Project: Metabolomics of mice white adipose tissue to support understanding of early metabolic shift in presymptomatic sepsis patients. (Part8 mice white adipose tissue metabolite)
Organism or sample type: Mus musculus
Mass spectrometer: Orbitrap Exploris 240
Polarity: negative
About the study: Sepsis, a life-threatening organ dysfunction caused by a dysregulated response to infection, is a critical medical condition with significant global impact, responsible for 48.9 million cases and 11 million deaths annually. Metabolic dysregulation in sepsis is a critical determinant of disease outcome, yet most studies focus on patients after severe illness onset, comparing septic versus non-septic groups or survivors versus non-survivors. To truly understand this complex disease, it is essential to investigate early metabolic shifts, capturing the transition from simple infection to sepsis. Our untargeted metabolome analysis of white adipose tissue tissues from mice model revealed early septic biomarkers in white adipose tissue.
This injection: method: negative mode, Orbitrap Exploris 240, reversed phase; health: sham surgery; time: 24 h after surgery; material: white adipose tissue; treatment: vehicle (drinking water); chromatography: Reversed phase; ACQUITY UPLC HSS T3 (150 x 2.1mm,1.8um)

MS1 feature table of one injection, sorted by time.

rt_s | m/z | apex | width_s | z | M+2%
866 | 538.826 | 3.2e4 | 4 | - | -
866 | 455.787 | 3.1e4 | 11 | - | -
866 | 147.942 | 3.1e4 | 3 | - | -
867 | 402.164 | 1.5e5 | 9 | 1 | -
867 | 134.895 | 1.4e5 | 14 | - | -
867 | 219.951 | 1.2e5 | 7 | - | -
867 | 440.155 | 6.7e4 | 9 | - | -
867 | 488.779 | 5.0e4 | 3 | - | -
867 | 365.884 | 4.7e4 | 38 | - | -
867 | 136.892 | 4.6e4 | 5 | - | -
867 | 131.944 | 3.8e4 | 9 | - | -
867 | 260.902 | 3.8e4 | 6 | - | -
867 | 142.929 | 3.8e4 | 7 | - | -
867 | 259.872 | 3.6e4 | 6 | - | -
867 | 561.865 | 3.3e4 | 7 | - | -
867 | 135.895 | 3.2e4 | 5 | - | -
867 | 191.937 | 3.0e4 | 5 | - | -
867 | 633.167 | 6.6e4 | 11 | - | -
867 | 482.811 | 5.2e4 | 7 | - | -
867 | 587.126 | 4.1e4 | 5 | - | -
867 | 669.749 | 3.5e4 | 9 | - | -
867 | 189.940 | 3.4e4 | 16 | - | -
867 | 793.691 | 3.4e4 | 7 | - | -
867 | 309.174 | 3.2e4 | 6 | - | -
867 | 152.978 | 3.0e4 | 6 | - | -
868 | 473.190 | 7.3e4 | 13 | - | -
868 | 575.125 | 5.9e4 | 14 | - | -
868 | 598.854 | 5.3e4 | 22 | - | -
868 | 112.988 | 4.9e4 | 7 | - | -
868 | 611.717 | 3.7e4 | 6 | - | -
868 | 451.187 | 3.5e4 | 7 | - | -
868 | 565.097 | 3.2e4 | 4 | - | -
869 | 557.871 | 3.5e4 | 22 | - | -
869 | 314.848 | 3.4e4 | 5 | - | -
869 | 220.945 | 3.2e4 | 7 | - | -
869 | 191.932 | 6.6e4 | 19 | - | -
869 | 164.895 | 4.6e4 | 19 | - | -
869 | 276.896 | 3.9e4 | 13 | - | -
869 | 214.880 | 3.4e4 | 14 | - | -
869 | 123.911 | 2.9e4 | 3 | - | -
870 | 102.934 | 8.7e4 | 9 | - | -
870 | 452.923 | 3.6e4 | 31 | - | -
870 | 507.876 | 3.4e4 | 18 | - | -
870 | 234.932 | 3.0e4 | 13 | - | -
871 | 157.863 | 3.4e4 | 9 | - | -
871 | 336.846 | 2.9e4 | 7 | - | -
871 | 407.879 | 3.3e4 | 4 | - | -
871 | 134.988 | 2.8e4 | 9 | - | -
872 | 321.872 | 3.8e4 | 11 | - | -
873 | 155.897 | 4.1e4 | 17 | - | -
873 | 175.962 | 6.5e4 | 18 | - | -
873 | 141.936 | 3.6e4 | 22 | - | -
874 | 219.951 | 1.1e5 | 8 | - | -
874 | 274.960 | 3.8e4 | 4 | - | -
874 | 202.929 | 3.3e4 | 8 | - | -
875 | 561.865 | 3.0e4 | 12 | - | -
875 | 195.855 | 2.8e4 | 10 | - | -
875 | 594.838 | 2.8e4 | 4 | - | -
875 | 248.922 | 4.0e4 | 17 | - | -
875 | 136.906 | 3.5e4 | 59 | - | -
875 | 187.097 | 3.4e4 | 11 | - | -
875 | 191.843 | 3.2e4 | 7 | - | -
875 | 340.203 | 3.1e4 | 8 | - | -
876 | 617.768 | 4.3e4 | 11 | - | -
877 | 305.860 | 4.8e4 | 354 | - | -
877 | 181.908 | 3.6e4 | 11 | - | -
877 | 147.935 | 2.8e4 | 4 | - | -
877 | 517.779 | 3.5e4 | 12 | - | -
877 | 450.842 | 3.2e4 | 14 | - | -
877 | 404.954 | 3.2e4 | 6 | - | -
877 | 344.864 | 2.8e4 | 8 | - | -
878 | 673.743 | 5.6e4 | 8 | - | -
878 | 228.897 | 4.6e4 | 12 | - | -
878 | 468.816 | 4.1e4 | 26 | - | -
878 | 690.747 | 3.5e4 | 4 | - | -
879 | 130.984 | 4.3e4 | 12 | - | -
879 | 101.981 | 3.6e4 | 6 | - | -
879 | 474.781 | 3.6e4 | 14 | - | -
879 | 482.810 | 2.9e4 | 3 | - | -
879 | 437.814 | 3.9e4 | 29 | - | -
879 | 463.890 | 3.8e4 | 6 | - | -
879 | 164.895 | 3.5e4 | 11 | - | -
879 | 214.880 | 3.1e4 | 11 | - | -
879 | 173.876 | 3.1e4 | 4 | - | -
880 | 219.951 | 1.0e5 | 9 | - | -
880 | 199.887 | 4.5e4 | 37 | - | -
880 | 260.981 | 3.2e4 | 5 | - | -
881 | 451.808 | 3.5e4 | 14 | - | -
881 | 335.881 | 2.9e4 | 12 | - | -
881 | 304.915 | 5.6e4 | 7 | - | -
881 | 265.148 | 4.9e4 | 36 | - | -
881 | 617.767 | 2.9e4 | 6 | - | -
881 | 174.952 | 2.9e4 | 9 | - | -
882 | 611.717 | 3.2e4 | 18 | - | -
882 | 679.704 | 3.1e4 | 7 | - | -
882 | 89.941 | 4.5e4 | 17 | - | -
882 | 220.945 | 3.3e4 | 10 | - | -
882 | 319.889 | 3.3e4 | 16 | - | -
882 | 142.929 | 3.2e4 | 10 | - | -
883 | 790.696 | 3.2e4 | 8 | - | -
883 | 100.953 | 2.8e4 | 15 | - | -
884 | 172.830 | 4.0e4 | 12 | - | -
884 | 324.908 | 3.6e4 | 7 | - | -
884 | 544.818 | 3.5e4 | 5 | - | -
884 | 778.711 | 3.5e4 | 8 | - | -
884 | 292.883 | 3.5e4 | 22 | - | -
884 | 488.778 | 3.4e4 | 3 | - | -
884 | 202.929 | 2.9e4 | 7 | - | -
884 | 385.163 | 3.2e4 | 6 | - | -
884 | 367.877 | 3.0e4 | 6 | - | -
884 | 114.949 | 2.9e4 | 16 | - | -
885 | 219.950 | 9.3e4 | 4 | - | -
885 | 157.863 | 4.6e4 | 9 | - | -
885 | 507.876 | 3.4e4 | 7 | - | -
885 | 722.792 | 3.1e4 | 9 | - | -
885 | 75.009 | 2.9e4 | 5 | - | -
886 | 201.867 | 4.8e4 | 5 | - | -
886 | 312.836 | 4.8e4 | 9 | - | -
886 | 538.801 | 3.6e4 | 26 | - | -
886 | 165.894 | 3.3e4 | 11 | - | -
886 | 550.800 | 3.3e4 | 3 | - | -
886 | 136.906 | 3.0e4 | 8 | - | -
886 | 340.203 | 2.7e4 | 6 | - | -
886 | 325.907 | 3.6e4 | 12 | - | -
886 | 256.921 | 3.3e4 | 11 | - | -
886 | 394.818 | 3.1e4 | 15 | - | -
887 | 208.977 | 3.4e4 | 5 | - | -
887 | 157.881 | 3.3e4 | 10 | - | -
887 | 116.907 | 2.8e4 | 11 | - | -
888 | 244.884 | 4.0e4 | 15 | - | -
888 | 181.977 | 3.1e4 | 5 | - | -
888 | 203.074 | 3.0e4 | 9 | - | -
888 | 748.724 | 3.0e4 | 5 | - | -
888 | 474.781 | 3.5e4 | 5 | - | -
888 | 343.893 | 3.1e4 | 11 | - | -
889 | 130.984 | 3.4e4 | 11 | - | -
889 | 756.741 | 3.1e4 | 8 | - | -
890 | 553.876 | 3.9e4 | 9 | - | -
890 | 333.865 | 3.1e4 | 5 | - | -
891 | 398.887 | 3.0e4 | 12 | - | -
891 | 236.880 | 3.0e4 | 9 | - | -
892 | 463.891 | 3.1e4 | 9 | - | -
892 | 159.878 | 3.2e4 | 3 | - | -
893 | 219.951 | 9.1e4 | 9 | - | -
893 | 494.815 | 2.8e4 | 9 | - | -
893 | 187.098 | 2.8e4 | 7 | - | -
894 | 147.935 | 3.1e4 | 5 | - | -
894 | 134.875 | 3.0e4 | 7 | - | -
894 | 304.915 | 5.3e4 | 4 | - | -
894 | 754.077 | 5.1e4 | 5 | - | -
894 | 204.974 | 3.6e4 | 15 | - | -
895 | 417.850 | 3.4e4 | 7 | - | -
896 | 235.827 | 4.0e4 | 5 | - | -
896 | 260.981 | 3.1e4 | 14 | - | -
